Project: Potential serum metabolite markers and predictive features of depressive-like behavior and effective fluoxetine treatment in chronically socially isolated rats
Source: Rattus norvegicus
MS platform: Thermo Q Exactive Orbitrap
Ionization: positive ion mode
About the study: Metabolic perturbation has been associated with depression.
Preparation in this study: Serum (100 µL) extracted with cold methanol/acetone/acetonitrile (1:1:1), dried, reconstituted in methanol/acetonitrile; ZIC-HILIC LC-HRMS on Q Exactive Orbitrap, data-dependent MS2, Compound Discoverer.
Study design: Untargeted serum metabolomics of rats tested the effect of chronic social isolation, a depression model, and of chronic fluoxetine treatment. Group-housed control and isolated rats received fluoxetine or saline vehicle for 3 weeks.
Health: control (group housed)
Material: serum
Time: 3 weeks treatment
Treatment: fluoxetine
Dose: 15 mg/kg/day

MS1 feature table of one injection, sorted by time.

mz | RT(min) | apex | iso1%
121.065 | 12.93 | 2.4e4 | -
270.100 | 12.99 | 4.5e5 | -
266.159 | 12.99 | 3.0e5 | -
238.045 | 12.99 | 2.7e5 | -
180.086 | 12.99 | 1.4e5 | -
268.102 | 12.99 | 8.8e4 | -
250.091 | 12.99 | 6.0e4 | -
92.037 | 12.99 | 2.2e4 | -
213.159 | 12.99 | 2.0e4 | -
137.987 | 12.99 | 1.9e4 | -
108.057 | 12.99 | 1.9e4 | -
210.112 | 12.99 | 1.8e4 | -
403.229 | 13.04 | 1.2e6 | 17
298.100 | 13.04 | 7.8e5 | -
305.145 | 13.04 | 7.0e5 | 12
84.081 | 13.04 | 6.1e5 | -
320.082 | 13.04 | 1.9e5 | -
522.202 | 13.04 | 1.4e5 | -
260.026 | 13.04 | 1.2e5 | -
342.064 | 13.04 | 1.1e5 | -
259.091 | 13.04 | 5.8e4 | -
425.211 | 13.04 | 5.7e4 | -
168.065 | 13.04 | 3.6e4 | -
235.092 | 13.10 | 8.1e5 | -
240.134 | 13.10 | 9.1e4 | -
138.102 | 13.10 | 6.8e4 | -
155.974 | 13.10 | 2.0e4 | -
133.061 | 13.16 | 1.5e5 | -
220.081 | 13.16 | 7.7e4 | -
241.029 | 13.16 | 4.0e4 | -
295.095 | 13.21 | 1.8e5 | -
238.111 | 13.21 | 5.9e4 | -
80.948 | 13.21 | 4.9e4 | -
243.095 | 13.21 | 3.8e4 | -
260.123 | 13.21 | 2.6e4 | -
120.065 | 13.27 | 5.9e5 | -
169.097 | 13.27 | 5.4e5 | 9
135.003 | 13.27 | 1.0e5 | -
270.977 | 13.27 | 4.1e4 | -
216.922 | 13.27 | 2.7e4 | -
137.998 | 13.27 | 1.8e4 | -
184.144 | 13.32 | 1.2e6 | 9
152.070 | 13.32 | 4.4e5 | 9
134.060 | 13.32 | 9.0e4 | -
338.155 | 13.32 | 7.3e4 | -
124.076 | 13.32 | 6.1e4 | -
151.086 | 13.32 | 5.3e4 | -
354.931 | 13.32 | 4.0e4 | -
207.097 | 13.32 | 3.3e4 | -
238.115 | 13.32 | 2.3e4 | -
171.113 | 13.32 | 2.3e4 | -
165.047 | 13.32 | 2.0e4 | -
277.046 | 13.38 | 3.4e5 | -
246.094 | 13.38 | 2.2e5 | 9
126.022 | 13.38 | 6.6e4 | -
81.047 | 13.38 | 4.7e4 | -
667.239 | 13.38 | 4.1e4 | -
178.086 | 13.38 | 2.3e4 | -
83.044 | 13.38 | 2.1e4 | -
128.062 | 13.38 | 1.9e4 | -
105.045 | 13.38 | 1.8e4 | -
130.159 | 13.44 | 3.9e5 | -
698.339 | 13.44 | 2.9e5 | 65
679.325 | 13.44 | 8.0e4 | -
302.134 | 13.44 | 6.8e4 | -
167.081 | 13.44 | 1.9e4 | -
238.154 | 13.49 | 4.3e5 | -
76.039 | 13.49 | 3.3e5 | -
288.191 | 13.49 | 3.3e5 | 18
224.112 | 13.49 | 3.1e5 | 9
266.159 | 13.49 | 2.4e5 | -
60.045 | 13.49 | 2.1e5 | -
206.102 | 13.49 | 1.6e5 | -
243.145 | 13.49 | 1.6e5 | -
262.103 | 13.49 | 8.2e4 | -
310.173 | 13.49 | 4.8e4 | -
188.091 | 13.49 | 3.3e4 | -
122.060 | 13.49 | 2.8e4 | -
806.566 | 13.49 | 2.1e4 | -
221.092 | 13.49 | 2.1e4 | -
114.066 | 13.55 | 6.6e5 | -
227.138 | 13.55 | 6.3e5 | -
70.367 | 13.55 | 3.5e5 | -
643.806 | 13.55 | 2.8e5 | 56
289.211 | 13.55 | 2.1e5 | -
758.567 | 13.55 | 1.6e5 | 49
524.370 | 13.55 | 1.6e5 | -
520.339 | 13.55 | 1.4e5 | -
497.342 | 13.55 | 9.8e4 | -
163.071 | 13.55 | 7.7e4 | -
786.599 | 13.55 | 7.0e4 | -
810.598 | 13.55 | 6.7e4 | -
782.566 | 13.55 | 6.5e4 | 60
518.320 | 13.55 | 6.4e4 | -
157.060 | 13.55 | 6.3e4 | -
254.149 | 13.55 | 5.8e4 | -
597.297 | 13.55 | 5.5e4 | -
522.354 | 13.55 | 5.5e4 | 37
784.579 | 13.55 | 5.0e4 | -
245.160 | 13.55 | 4.8e4 | -
